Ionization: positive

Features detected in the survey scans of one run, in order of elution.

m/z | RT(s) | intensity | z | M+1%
331.071 | 367 | 5.1e1 | - | -
186.956 | 367 | 4.0e1 | - | -
509.124 | 367 | 1.6e1 | - | -
169.969 | 368 | 1.6e1 | - | -
1123.134 | 368 | 2.1e1 | - | -
110.013 | 368 | 1.7e1 | - | -
207.063 | 369 | 1.6e1 | - | -
186.951 | 370 | 4.4e1 | - | -
141.955 | 370 | 3.9e1 | - | -
171.989 | 370 | 1.7e1 | - | -
797.244 | 370 | 2.7e1 | - | -
111.976 | 372 | 2.1e1 | - | -
158.001 | 372 | 2.1e1 | - | -
115.960 | 372 | 1.6e1 | - | -
1048.285 | 372 | 1.6e1 | - | -
145.928 | 372 | 1.5e1 | - | -
171.989 | 373 | 1.7e1 | - | -
159.960 | 374 | 1.6e1 | - | -
659.179 | 374 | 5.4e1 | 1 | 19
477.120 | 374 | 1.5e1 | - | -
128.947 | 375 | 5.7e1 | - | -
479.125 | 375 | 2.2e1 | - | -
557.146 | 375 | 6.2e1 | - | -
154.981 | 377 | 1.6e1 | - | -
690.184 | 378 | 6.6e1 | - | -
331.071 | 378 | 5.1e1 | - | -
431.120 | 380 | 5.3e1 | - | -
895.253 | 380 | 2.1e1 | - | -
179.135 | 380 | 6.8e1 | 1 | 10
215.150 | 380 | 1.9e1 | - | -
161.126 | 381 | 4.3e1 | - | -
197.147 | 381 | 3.8e1 | - | -
112.012 | 381 | 3.2e1 | - | -
807.319 | 381 | 1.7e1 | - | -
847.206 | 381 | 2.1e1 | - | -
515.107 | 381 | 1.4e1 | - | -
114.968 | 381 | 1.4e1 | - | -
100.502 | 383 | 1.4e1 | - | -
442.244 | 384 | 2.5e1 | - | -
775.168 | 384 | 1.6e1 | - | -
